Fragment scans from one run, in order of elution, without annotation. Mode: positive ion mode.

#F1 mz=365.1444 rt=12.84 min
peak 363.223 / 64; peak 325.369 / 42; peak 323.194 / 51; peak 319.171 / 44; peak 297.163 / 49; peak 277.137 / 61; peak 249.098 / 46; peak 243.092 / 100; peak 240.169 / 43; peak 219.100 / 42; peak 203.183 / 42; peak 198.116 / 48; peak 161.023 / 49; peak 149.067 / 43; peak 126.092 / 56; peak 105.028 / 62; peak 102.087 / 56

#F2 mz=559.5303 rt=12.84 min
peak 557.440 / 100; peak 557.273 / 48; peak 523.363 / 34; peak 513.315 / 32; peak 499.239 / 34; peak 474.326 / 41; peak 459.368 / 37; peak 380.248 / 43; peak 355.233 / 42; peak 337.096 / 33; peak 324.151 / 33; peak 313.181 / 33; peak 306.178 / 38; peak 299.301 / 36; peak 283.169 / 44; peak 281.171 / 46; peak 277.160 / 34; peak 270.008 / 40; peak 226.048 / 36; peak 224.131 / 38; peak 223.107 / 43; peak 211.028 / 54; peak 200.127 / 36; peak 198.087 / 35; peak 193.129 / 36; peak 190.117 / 60; peak 180.099 / 33; peak 150.026 / 39

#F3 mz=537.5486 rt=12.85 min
peak 299.303 / 25; peak 284.283 / 4; peak 283.285 / 18; peak 282.277 / 100; peak 281.294 / 18

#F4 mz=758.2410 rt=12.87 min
peak 505.108 / 7; peak 504.122 / 5; peak 503.108 / 11; peak 430.088 / 5; peak 429.093 / 23; peak 417.032 / 7; peak 416.033 / 12; peak 415.038 / 19; peak 373.077 / 6; peak 361.028 / 10; peak 360.028 / 14; peak 359.027 / 45; peak 356.072 / 7; peak 355.070 / 21; peak 344.976 / 10; peak 341.019 / 8; peak 301.059 / 11; peak 300.060 / 18; peak 299.061 / 100; peak 285.010 / 7; peak 282.053 / 4; peak 281.051 / 15; peak 240.094 / 7; peak 239.095 / 34; peak 226.042 / 5; peak 225.042 / 20; peak 221.082 / 10; peak 168.056 / 6; peak 167.056 / 32; peak 149.046 / 11

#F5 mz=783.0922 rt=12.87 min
peak 781.583 / 9; peak 781.549 / 10; peak 781.167 / 5; peak 780.539 / 16; peak 780.416 / 5; peak 779.548 / 14; peak 540.415 / 5; peak 463.358 / 6; peak 429.284 / 9; peak 427.302 / 8; peak 405.316 / 7; peak 369.259 / 6; peak 347.270 / 8; peak 337.102 / 6; peak 309.279 / 7; peak 307.250 / 9; peak 289.238 / 31; peak 272.198 / 8; peak 249.204 / 7; peak 233.175 / 29; peak 232.198 / 13; peak 231.197 / 45; peak 214.158 / 14; peak 189.147 / 5; peak 185.134 / 25; peak 175.135 / 15; peak 174.151 / 13; peak 173.154 / 100; peak 159.138 / 10; peak 118.094 / 9; peak 117.091 / 23; peak 115.111 / 35; peak 115.075 / 6

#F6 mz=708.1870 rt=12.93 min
peak 433.083 / 13; peak 431.085 / 30; peak 430.092 / 19; peak 375.087 / 25; peak 374.096 / 14; peak 373.103 / 19; peak 365.139 / 46; peak 363.022 / 25; peak 362.024 / 46; peak 361.025 / 59; peak 360.028 / 33; peak 359.065 / 38; peak 359.030 / 28; peak 358.066 / 59; peak 357.069 / 100; peak 356.071 / 73; peak 355.069 / 70; peak 344.002 / 16; peak 305.018 / 15; peak 303.058 / 16; peak 303.015 / 12; peak 302.056 / 27; peak 301.060 / 70; peak 300.064 / 30; peak 299.064 / 58; peak 298.087 / 12; peak 289.001 / 18; peak 288.006 / 14; peak 287.004 / 26; peak 285.011 / 21; peak 227.037 / 13; peak 225.057 / 43; peak 224.065 / 31; peak 223.062 / 45; peak 168.055 / 11; peak 167.054 / 25

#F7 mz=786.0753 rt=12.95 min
peak 784.080 / 9; peak 783.582 / 21; peak 783.438 / 6; peak 783.074 / 36; peak 782.566 / 7; peak 659.461 / 11; peak 543.384 / 11; peak 487.330 / 10; peak 429.280 / 14; peak 397.182 / 8; peak 371.240 / 9; peak 370.263 / 7; peak 369.273 / 6; peak 347.279 / 9; peak 311.219 / 8; peak 307.256 / 6; peak 301.222 / 12; peak 289.240 / 21; peak 273.204 / 9; peak 272.195 / 16; peak 249.203 / 7; peak 243.176 / 19; peak 233.173 / 9; peak 231.195 / 44; peak 214.154 / 27; peak 185.132 / 26; peak 175.133 / 15; peak 174.154 / 26; peak 173.153 / 100; peak 117.089 / 13; peak 115.111 / 41; peak 101.096 / 7

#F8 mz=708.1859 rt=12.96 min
peak 706.494 / 11; peak 705.448 / 12; peak 705.337 / 10; peak 433.086 / 12; peak 431.077 / 15; peak 376.079 / 11; peak 374.080 / 14; peak 373.092 / 13; peak 366.144 / 15; peak 365.138 / 100; peak 362.024 / 13; peak 361.026 / 36; peak 360.024 / 21; peak 359.061 / 17; peak 359.030 / 12; peak 358.065 / 33; peak 357.066 / 71; peak 356.127 / 10; peak 356.063 / 30; peak 355.068 / 18; peak 345.014 / 10; peak 343.007 / 10; peak 337.104 / 12; peak 309.278 / 11; peak 305.017 / 10; peak 301.058 / 33; peak 300.060 / 28; peak 299.061 / 26; peak 287.010 / 16; peak 285.011 / 20; peak 243.123 / 11; peak 227.042 / 11; peak 225.061 / 17; peak 223.091 / 18; peak 223.064 / 43; peak 167.053 / 16

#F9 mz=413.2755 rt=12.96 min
peak 411.364 / 11; peak 411.174 / 16; peak 377.105 / 12; peak 361.374 / 13; peak 354.186 / 11; peak 312.302 / 15; peak 302.139 / 13; peak 301.137 / 100; peak 293.695 / 11; peak 293.187 / 11; peak 256.254 / 16; peak 255.090 / 13; peak 231.210 / 13; peak 211.168 / 16; peak 193.082 / 14; peak 189.013 / 54; peak 179.065 / 12; peak 175.069 / 15; peak 173.043 / 13; peak 169.079 / 15; peak 147.119 / 12; peak 136.084 / 17; peak 123.040 / 12

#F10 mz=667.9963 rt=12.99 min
peak 666.470 / 17; peak 665.474 / 18; peak 621.415 / 13; peak 563.373 / 18; peak 553.243 / 13; peak 525.386 / 13; peak 505.324 / 14; peak 467.232 / 13; peak 465.338 / 13; peak 447.294 / 22; peak 389.258 / 15; peak 335.164 / 13; peak 318.301 / 18; peak 311.283 / 19; peak 310.281 / 22; peak 309.275 / 58; peak 294.131 / 27; peak 291.215 / 31; peak 290.135 / 13; peak 283.264 / 15; peak 279.115 / 22; peak 273.167 / 13; peak 268.124 / 13; peak 244.163 / 30; peak 233.175 / 37; peak 221.097 / 15; peak 200.122 / 16; peak 195.149 / 14; peak 191.162 / 13; peak 177.105 / 13; peak 175.132 / 100; peak 149.093 / 14; peak 117.091 / 86; peak 115.076 / 20; peak 98.068 / 17

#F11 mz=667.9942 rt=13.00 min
peak 665.463 / 35; peak 665.404 / 23; peak 665.324 / 24; peak 620.970 / 18; peak 604.435 / 21; peak 505.341 / 21; peak 487.317 / 25; peak 447.324 / 20; peak 447.291 / 32; peak 429.271 / 19; peak 425.302 / 18; peak 407.296 / 27; peak 403.390 / 25; peak 389.257 / 33; peak 331.198 / 21; peak 327.195 / 19; peak 325.140 / 19; peak 316.127 / 20; peak 309.286 / 28; peak 291.217 / 31; peak 277.147 / 18; peak 244.166 / 20; peak 234.176 / 21; peak 233.174 / 100; peak 215.166 / 20; peak 193.123 / 20; peak 186.126 / 29; peak 183.104 / 20; peak 177.110 / 25; peak 176.138 / 24; peak 175.135 / 69; peak 173.152 / 27; peak 157.122 / 36; peak 149.131 / 19; peak 140.118 / 18; peak 117.090 / 100

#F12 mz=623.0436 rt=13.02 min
peak 621.410 / 9; peak 560.528 / 10; peak 558.014 / 25; peak 541.013 / 9; peak 540.006 / 100; peak 494.008 / 7; peak 478.987 / 14; peak 477.988 / 31; peak 475.993 / 25; peak 455.982 / 27; peak 428.012 / 7; peak 416.953 / 8; peak 415.967 / 13; peak 413.975 / 17; peak 394.975 / 9; peak 393.971 / 27; peak 376.434 / 7; peak 374.029 / 8; peak 373.963 / 8; peak 371.966 / 11; peak 359.214 / 8; peak 351.964 / 7; peak 337.101 / 17; peak 333.953 / 9; peak 331.953 / 9; peak 329.955 / 9; peak 290.920 / 16; peak 289.945 / 14; peak 271.121 / 8; peak 245.934 / 14; peak 237.111 / 9; peak 211.096 / 27; peak 206.977 / 12; peak 204.976 / 8; peak 164.956 / 10; peak 123.045 / 10

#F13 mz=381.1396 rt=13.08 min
peak 379.146 / 14; peak 363.171 / 15; peak 337.238 / 13; peak 336.228 / 100; peak 335.251 / 14; peak 293.179 / 24; peak 292.177 / 49; peak 291.170 / 93; peak 280.167 / 17; peak 267.133 / 14; peak 265.249 / 13; peak 264.173 / 18; peak 261.168 / 17; peak 261.115 / 16; peak 251.135 / 13; peak 250.141 / 15; peak 236.128 / 42; peak 234.110 / 41; peak 225.163 / 31; peak 221.076 / 16; peak 216.242 / 13; peak 209.075 / 17; peak 208.126 / 12; peak 206.118 / 19; peak 195.099 / 15; peak 193.137 / 22; peak 193.091 / 13; peak 191.019 / 14; peak 180.104 / 40; peak 180.066 / 14; peak 168.090 / 14; peak 150.092 / 16; peak 149.131 / 19; peak 149.054 / 14; peak 140.075 / 21; peak 97.065 / 17

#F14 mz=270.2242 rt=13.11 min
peak 230.136 / 5; peak 226.141 / 21; peak 225.160 / 100; peak 225.135 / 10; peak 224.127 / 7; peak 207.148 / 21; peak 170.108 / 6; peak 169.106 / 8; peak 169.085 / 6; peak 168.101 / 44; peak 167.116 / 13; peak 140.107 / 25; peak 126.092 / 8; peak 112.074 / 5; peak 98.058 / 7

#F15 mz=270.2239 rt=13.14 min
peak 226.143 / 29; peak 225.160 / 100; peak 224.127 / 9; peak 207.148 / 20; peak 183.109 / 5; peak 169.102 / 7; peak 169.085 / 9; peak 168.101 / 38; peak 167.117 / 27; peak 140.106 / 18; peak 126.091 / 12; peak 98.063 / 8

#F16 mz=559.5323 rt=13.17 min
peak 557.502 / 14; peak 557.439 / 100; peak 503.454 / 10; peak 503.404 / 11; peak 503.346 / 12; peak 501.377 / 10; peak 496.065 / 10; peak 453.321 / 13; peak 433.278 / 15; peak 362.987 / 13; peak 346.121 / 13; peak 344.181 / 10; peak 326.981 / 10; peak 305.170 / 11; peak 299.088 / 11; peak 285.034 / 10; peak 265.255 / 13; peak 259.051 / 11; peak 247.093 / 10; peak 245.069 / 10; peak 243.280 / 10; peak 235.141 / 22; peak 235.111 / 14; peak 226.041 / 12; peak 223.060 / 14; peak 208.117 / 10; peak 195.109 / 14; peak 169.041 / 12; peak 164.987 / 14; peak 163.069 / 11; peak 159.122 / 10; peak 141.075 / 12; peak 137.058 / 21; peak 135.075 / 10; peak 106.967 / 16; peak 105.069 / 10

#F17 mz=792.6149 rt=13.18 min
peak 788.546 / 66; peak 736.991 / 66; peak 733.541 / 53; peak 733.382 / 62; peak 729.525 / 57; peak 725.022 / 45; peak 692.364 / 45; peak 675.194 / 52; peak 633.881 / 50; peak 627.598 / 44; peak 589.033 / 50; peak 565.355 / 57; peak 546.338 / 47; peak 505.419 / 45; peak 489.387 / 53; peak 488.420 / 50; peak 451.264 / 47; peak 438.288 / 54; peak 419.156 / 52; peak 365.115 / 100; peak 338.941 / 57; peak 312.296 / 62; peak 309.276 / 45; peak 283.271 / 51; peak 239.013 / 62; peak 228.029 / 56; peak 225.045 / 45; peak 213.111 / 71; peak 203.136 / 78; peak 197.061 / 51; peak 196.858 / 52; peak 193.021 / 53; peak 181.084 / 54; peak 173.152 / 57; peak 159.115 / 53; peak 121.063 / 47

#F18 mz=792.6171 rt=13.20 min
peak 791.023 / 58; peak 790.953 / 59; peak 790.631 / 51; peak 790.547 / 85; peak 789.598 / 60; peak 788.595 / 61; peak 788.516 / 48; peak 739.318 / 60; peak 734.239 / 48; peak 732.526 / 91; peak 597.927 / 49; peak 553.366 / 52; peak 410.263 / 48; peak 401.217 / 66; peak 385.250 / 51; peak 371.159 / 49; peak 359.219 / 49; peak 357.340 / 70; peak 347.254 / 49; peak 331.216 / 66; peak 301.112 / 48; peak 298.053 / 58; peak 279.225 / 64; peak 271.121 / 100; peak 265.104 / 73; peak 253.207 / 56; peak 252.241 / 49; peak 241.065 / 63; peak 231.199 / 76; peak 217.143 / 95; peak 205.195 / 61; peak 198.141 / 57; peak 188.100 / 78; peak 138.902 / 51; peak 138.062 / 58; peak 133.081 / 69

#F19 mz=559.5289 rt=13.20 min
peak 557.530 / 17; peak 557.440 / 100; peak 557.383 / 33; peak 556.470 / 16; peak 542.451 / 17; peak 531.857 / 19; peak 531.825 / 20; peak 518.275 / 15; peak 505.346 / 18; peak 500.165 / 16; peak 492.550 / 15; peak 459.402 / 14; peak 451.270 / 23; peak 389.292 / 15; peak 374.011 / 17; peak 363.281 / 17; peak 315.190 / 15; peak 295.042 / 13; peak 283.178 / 21; peak 282.274 / 15; peak 238.118 / 18; peak 233.074 / 21; peak 221.127 / 26; peak 181.114 / 13; peak 181.082 / 19; peak 173.014 / 18; peak 165.048 / 18; peak 159.115 / 21; peak 155.072 / 22; peak 137.075 / 16

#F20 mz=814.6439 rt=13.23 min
peak 799.587 / 8; peak 798.598 / 8; peak 797.593 / 30; peak 786.557 / 9; peak 786.047 / 8; peak 749.544 / 7; peak 687.502 / 8; peak 655.322 / 7; peak 636.588 / 7; peak 548.340 / 7; peak 547.339 / 14; peak 383.355 / 16; peak 371.225 / 7; peak 339.326 / 25; peak 327.190 / 7; peak 309.186 / 12; peak 295.300 / 6; peak 283.171 / 7; peak 281.265 / 6; peak 265.164 / 9; peak 240.179 / 6; peak 239.151 / 7; peak 223.143 / 6; peak 221.136 / 19; peak 178.117 / 10; peak 177.112 / 69; peak 173.155 / 8; peak 139.146 / 12; peak 137.131 / 8; peak 133.085 / 100; peak 117.088 / 8; peak 111.112 / 9; peak 109.101 / 7; peak 101.060 / 6; peak 97.100 / 23; peak 95.085 / 8

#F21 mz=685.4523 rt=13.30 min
peak 665.498 / 33; peak 665.432 / 36; peak 664.475 / 28; peak 628.912 / 28; peak 628.414 / 37; peak 610.403 / 30; peak 609.395 / 71; peak 608.394 / 38; peak 553.337 / 52; peak 552.327 / 59; peak 551.322 / 47; peak 497.272 / 100; peak 496.265 / 86; peak 495.273 / 38; peak 440.217 / 35; peak 339.341 / 25; peak 324.299 / 35; peak 133.085 / 81

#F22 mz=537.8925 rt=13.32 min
peak 529.363 / 7; peak 481.288 / 8; peak 469.203 / 6; peak 429.285 / 6; peak 397.098 / 6; peak 378.224 / 8; peak 353.228 / 7; peak 337.109 / 12; peak 303.120 / 6; peak 300.305 / 9; peak 299.303 / 29; peak 295.148 / 6; peak 289.163 / 11; peak 283.283 / 14; peak 283.028 / 10; peak 282.278 / 100; peak 281.295 / 19; peak 281.268 / 9; peak 272.171 / 6; peak 253.155 / 7; peak 251.121 / 8; peak 237.110 / 19; peak 209.080 / 6; peak 195.101 / 6; peak 177.115 / 28; peak 175.094 / 6; peak 135.093 / 6; peak 133.086 / 19; peak 132.989 / 7; peak 109.082 / 7

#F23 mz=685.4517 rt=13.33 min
peak 665.454 / 34; peak 629.413 / 25; peak 628.897 / 26; peak 628.399 / 27; peak 615.417 / 32; peak 610.386 / 35; peak 609.398 / 100; peak 608.388 / 39; peak 553.332 / 74; peak 552.332 / 49; peak 497.269 / 80; peak 496.269 / 94; peak 495.266 / 24; peak 439.196 / 36; peak 177.111 / 27

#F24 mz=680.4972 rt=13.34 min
peak 665.460 / 5; peak 664.454 / 20; peak 663.452 / 44; peak 650.415 / 5; peak 609.396 / 6; peak 608.395 / 29; peak 607.390 / 77; peak 553.335 / 8; peak 552.331 / 30; peak 551.327 / 92; peak 497.269 / 6; peak 496.268 / 28; peak 495.264 / 100; peak 440.209 / 6; peak 439.201 / 25; peak 365.135 / 11

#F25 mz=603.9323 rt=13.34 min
peak 601.525 / 33; peak 601.461 / 16; peak 600.458 / 12; peak 575.880 / 13; peak 529.380 / 12; peak 492.317 / 11; peak 421.319 / 12; peak 421.241 / 32; peak 391.184 / 14; peak 377.213 / 21; peak 334.192 / 11; peak 333.192 / 35; peak 327.190 / 15; peak 283.174 / 20; peak 278.212 / 12; peak 251.035 / 12; peak 239.141 / 12; peak 225.254 / 21; peak 223.100 / 15; peak 221.137 / 17; peak 199.126 / 21; peak 178.112 / 20; peak 177.111 / 39; peak 166.088 / 30; peak 145.083 / 12; peak 144.081 / 17; peak 133.086 / 100

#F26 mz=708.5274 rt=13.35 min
peak 706.525 / 10; peak 706.499 / 9; peak 706.385 / 5; peak 705.504 / 13; peak 705.462 / 9; peak 703.849 / 5; peak 673.410 / 5; peak 665.453 / 7; peak 664.451 / 29; peak 663.445 / 59; peak 663.334 / 8; peak 650.906 / 8; peak 650.410 / 19; peak 609.386 / 7; peak 608.384 / 34; peak 607.391 / 100; peak 565.397 / 4; peak 553.334 / 10; peak 552.332 / 24; peak 551.323 / 73; peak 527.337 / 4; peak 507.227 / 5; peak 496.270 / 17; peak 495.262 / 80; peak 440.218 / 7; peak 439.197 / 11; peak 393.250 / 4; peak 373.236 / 5; peak 366.143 / 8; peak 365.134 / 27; peak 365.098 / 11; peak 345.006 / 5; peak 337.104 / 7; peak 186.019 / 5; peak 172.103 / 5; peak 133.091 / 9

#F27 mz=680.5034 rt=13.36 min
peak 665.451 / 4; peak 664.453 / 22; peak 663.447 / 33; peak 650.920 / 4; peak 650.420 / 5; peak 609.395 / 7; peak 608.385 / 20; peak 607.388 / 74; peak 553.330 / 7; peak 552.328 / 27; peak 551.326 / 96; peak 497.267 / 5; peak 496.269 / 34; peak 495.266 / 100; peak 440.209 / 11; peak 439.203 / 26; peak 365.137 / 11; peak 337.101 / 5

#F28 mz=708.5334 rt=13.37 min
peak 706.516 / 8; peak 705.510 / 18; peak 687.466 / 5; peak 672.433 / 4; peak 665.449 / 9; peak 664.459 / 34; peak 663.456 / 69; peak 650.917 / 11; peak 650.416 / 18; peak 609.405 / 9; peak 608.389 / 34; peak 607.394 / 93; peak 555.340 / 4; peak 553.334 / 4; peak 552.331 / 35; peak 551.327 / 100; peak 534.292 / 5; peak 515.449 / 4; peak 497.289 / 13; peak 496.269 / 29; peak 495.336 / 5; peak 495.264 / 83; peak 440.201 / 6; peak 439.202 / 16; peak 435.291 / 4; peak 366.139 / 17; peak 365.132 / 22; peak 357.061 / 6; peak 342.994 / 4; peak 337.107 / 13; peak 327.075 / 4; peak 310.278 / 5; peak 309.272 / 5; peak 282.755 / 4; peak 177.112 / 6

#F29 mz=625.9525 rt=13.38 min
peak 624.397 / 11; peak 623.256 / 13; peak 623.029 / 100; peak 622.022 / 21; peak 613.333 / 14; peak 597.876 / 14; peak 597.395 / 14; peak 595.483 / 12; peak 511.154 / 11; peak 465.247 / 16; peak 439.353 / 19; peak 377.209 / 25; peak 371.088 / 20; peak 355.066 / 21; peak 333.184 / 29; peak 311.298 / 20; peak 289.160 / 16; peak 285.002 / 12; peak 283.178 / 30; peak 276.155 / 20; peak 273.042 / 11; peak 222.149 / 13; peak 221.137 / 26; peak 199.094 / 15; peak 188.102 / 17; peak 178.113 / 12; peak 177.110 / 86; peak 167.105 / 12; peak 166.090 / 24; peak 155.102 / 11; peak 144.076 / 19; peak 133.084 / 69; peak 102.065 / 15

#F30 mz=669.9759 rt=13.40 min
peak 668.247 / 15; peak 667.974 / 17; peak 667.483 / 25; peak 667.374 / 16; peak 659.457 / 30; peak 657.345 / 16; peak 549.324 / 17; peak 529.376 / 19; peak 457.324 / 15; peak 435.219 / 16; peak 421.246 / 22; peak 378.214 / 20; peak 377.214 / 36; peak 375.208 / 20; peak 357.331 / 16; peak 337.096 / 25; peak 312.295 / 29; peak 311.298 / 20; peak 309.197 / 16; peak 283.168 / 21; peak 265.163 / 23; peak 221.134 / 54; peak 210.115 / 34; peak 199.123 / 24; peak 188.103 / 44; peak 177.114 / 100; peak 166.087 / 51; peak 144.076 / 59; peak 133.086 / 96; peak 117.090 / 32; peak 111.112 / 18

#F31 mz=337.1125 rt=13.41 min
peak 335.347 / 100; peak 335.173 / 42; peak 293.184 / 35; peak 291.161 / 45; peak 290.213 / 43; peak 266.170 / 40; peak 263.210 / 32; peak 237.109 / 33; peak 218.131 / 33; peak 210.994 / 41; peak 208.134 / 34; peak 179.103 / 40; peak 173.098 / 32; peak 165.129 / 38; peak 165.060 / 38; peak 159.172 / 52; peak 149.105 / 49; peak 113.072 / 45

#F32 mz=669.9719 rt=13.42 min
peak 668.458 / 17; peak 667.464 / 17; peak 655.088 / 15; peak 485.375 / 18; peak 463.265 / 18; peak 365.133 / 28; peak 357.331 / 19; peak 333.192 / 25; peak 313.312 / 16; peak 311.304 / 47; peak 310.196 / 26; peak 283.261 / 15; peak 283.166 / 20; peak 265.173 / 19; peak 251.124 / 15; peak 230.159 / 17; peak 223.168 / 15; peak 221.135 / 22; peak 219.126 / 16; peak 199.128 / 24; peak 188.101 / 44; peak 185.134 / 15; peak 177.113 / 100; peak 166.090 / 36; peak 161.115 / 21; peak 144.079 / 32; peak 134.087 / 26; peak 133.087 / 84; peak 124.080 / 19; peak 111.114 / 15; peak 97.106 / 16

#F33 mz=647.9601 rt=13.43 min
peak 646.460 / 7; peak 645.494 / 18; peak 619.414 / 6; peak 618.903 / 7; peak 589.536 / 6; peak 587.560 / 7; peak 449.354 / 6; peak 420.910 / 6; peak 377.206 / 8; peak 368.072 / 6; peak 365.130 / 14; peak 351.178 / 6; peak 338.105 / 14; peak 337.104 / 100; peak 322.747 / 5; peak 313.314 / 7; peak 309.266 / 8; peak 280.234 / 7; peak 275.086 / 6; peak 243.153 / 6; peak 234.068 / 6; peak 231.151 / 6; peak 221.135 / 12; peak 210.109 / 5; peak 207.850 / 6; peak 199.121 / 7; peak 199.097 / 7; peak 188.105 / 6; peak 187.102 / 6; peak 177.109 / 17; peak 167.096 / 6; peak 166.095 / 7; peak 161.116 / 6; peak 134.090 / 7; peak 133.085 / 28; peak 122.067 / 11

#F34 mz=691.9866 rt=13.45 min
peak 690.480 / 20; peak 689.925 / 27; peak 689.506 / 35; peak 688.447 / 20; peak 647.227 / 24; peak 635.178 / 19; peak 633.383 / 35; peak 525.388 / 22; peak 442.332 / 19; peak 421.233 / 29; peak 419.225 / 42; peak 409.227 / 22; peak 366.143 / 19; peak 355.246 / 24; peak 333.192 / 25; peak 327.202 / 31; peak 306.164 / 26; peak 291.201 / 19; peak 289.172 / 21; peak 283.178 / 35; peak 260.997 / 19; peak 254.152 / 21; peak 252.200 / 22; peak 251.183 / 22; peak 243.159 / 24; peak 221.140 / 28; peak 210.117 / 40; peak 199.122 / 36; peak 195.126 / 25; peak 193.107 / 21; peak 188.103 / 34; peak 177.114 / 79; peak 175.128 / 28; peak 166.089 / 63; peak 133.085 / 100; peak 117.090 / 34

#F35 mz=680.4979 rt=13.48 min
peak 678.409 / 5; peak 677.400 / 9; peak 666.638 / 5; peak 664.450 / 15; peak 663.448 / 29; peak 660.963 / 5; peak 615.425 / 13; peak 609.412 / 6; peak 608.396 / 25; peak 607.393 / 64; peak 591.269 / 5; peak 553.334 / 11; peak 552.326 / 38; peak 551.324 / 83; peak 547.421 / 5; peak 497.268 / 5; peak 496.270 / 19; peak 495.266 / 88; peak 457.059 / 5; peak 440.205 / 7; peak 439.198 / 9; peak 367.143 / 7; peak 366.138 / 15; peak 365.135 / 100; peak 359.172 / 6; peak 341.313 / 5; peak 338.109 / 17; peak 337.101 / 56; peak 328.081 / 6; peak 284.265 / 14; peak 283.262 / 25; peak 267.137 / 8; peak 231.193 / 5; peak 193.045 / 5; peak 149.138 / 6; peak 123.046 / 5

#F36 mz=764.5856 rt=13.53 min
peak 763.018 / 65; peak 762.592 / 30; peak 762.549 / 25; peak 761.998 / 70; peak 761.490 / 100; peak 761.000 / 89; peak 760.494 / 50; peak 738.971 / 33; peak 738.448 / 27; peak 733.023 / 23; peak 731.478 / 22; peak 708.193 / 28; peak 706.609 / 21; peak 647.530 / 22; peak 644.471 / 22; peak 602.512 / 23; peak 559.523 / 23; peak 479.105 / 24; peak 447.301 / 24; peak 405.257 / 26; peak 375.002 / 21; peak 365.150 / 21; peak 309.133 / 25; peak 291.222 / 21; peak 267.127 / 26; peak 233.188 / 23; peak 233.078 / 30; peak 224.173 / 21; peak 218.914 / 25; peak 195.104 / 22; peak 175.128 / 27; peak 174.102 / 30; peak 173.149 / 49; peak 137.134 / 24; peak 133.101 / 23; peak 102.125 / 33

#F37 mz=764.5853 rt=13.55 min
peak 762.006 / 41; peak 761.584 / 21; peak 761.505 / 21; peak 760.987 / 100; peak 760.487 / 64; peak 744.542 / 16; peak 738.982 / 16; peak 738.481 / 75; peak 706.629 / 34; peak 705.505 / 17; peak 554.354 / 19; peak 531.236 / 16; peak 467.370 / 16; peak 451.096 / 15; peak 439.372 / 19; peak 369.250 / 16; peak 366.152 / 21; peak 339.191 / 16; peak 323.288 / 32; peak 303.031 / 20; peak 300.069 / 19; peak 299.062 / 21; peak 277.079 / 17; peak 275.253 / 17; peak 271.233 / 15; peak 238.149 / 19; peak 233.171 / 20; peak 219.037 / 15; peak 211.091 / 21; peak 197.074 / 15; peak 194.085 / 15; peak 179.081 / 15; peak 131.037 / 18; peak 129.052 / 20; peak 123.082 / 21; peak 117.089 / 17

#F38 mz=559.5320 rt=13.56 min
peak 557.548 / 39; peak 557.428 / 59; peak 557.372 / 100; peak 545.281 / 47; peak 539.231 / 39; peak 523.152 / 45; peak 515.258 / 38; peak 387.253 / 38; peak 383.216 / 42; peak 376.327 / 40; peak 361.025 / 47; peak 351.049 / 42; peak 337.097 / 47; peak 330.098 / 42; peak 248.990 / 43; peak 245.157 / 43; peak 237.124 / 51; peak 219.171 / 38; peak 209.108 / 41; peak 204.145 / 52; peak 196.993 / 41; peak 181.118 / 46; peak 181.087 / 47; peak 123.038 / 46

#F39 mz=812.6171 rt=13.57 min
peak 810.614 / 27; peak 810.125 / 12; peak 809.613 / 32; peak 783.517 / 15; peak 783.007 / 13; peak 782.506 / 26; peak 601.458 / 10; peak 511.384 / 13; peak 487.329 / 12; peak 427.333 / 8; peak 427.302 / 10; peak 387.275 / 10; peak 371.240 / 17; peak 349.262 / 10; peak 347.282 / 22; peak 307.253 / 21; peak 301.215 / 18; peak 299.744 / 17; peak 291.222 / 8; peak 290.247 / 10; peak 289.236 / 14; peak 284.714 / 10; peak 272.208 / 9; peak 249.211 / 9; peak 233.179 / 20; peak 231.191 / 38; peak 214.160 / 17; peak 206.144 / 8; peak 203.167 / 9; peak 185.133 / 22; peak 177.113 / 9; peak 175.136 / 21; peak 173.155 / 100; peak 150.102 / 10; peak 145.122 / 10; peak 117.093 / 15

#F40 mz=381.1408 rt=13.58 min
peak 339.183 / 35; peak 338.375 / 44; peak 337.227 / 79; peak 336.225 / 96; peak 323.169 / 39; peak 321.198 / 38; peak 319.197 / 37; peak 312.187 / 31; peak 292.175 / 32; peak 291.172 / 100; peak 253.091 / 44; peak 252.967 / 32; peak 236.116 / 35; peak 234.112 / 79; peak 233.130 / 42; peak 227.155 / 37; peak 210.103 / 37; peak 209.107 / 32; peak 205.047 / 31; peak 196.109 / 38; peak 139.038 / 34; peak 121.062 / 67; peak 112.070 / 33

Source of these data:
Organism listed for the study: Colostethus panamansis
Acquired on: maXis
Sample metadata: extract: ethyl acetate; setting: ventral skin; medium: R2A broth
Title: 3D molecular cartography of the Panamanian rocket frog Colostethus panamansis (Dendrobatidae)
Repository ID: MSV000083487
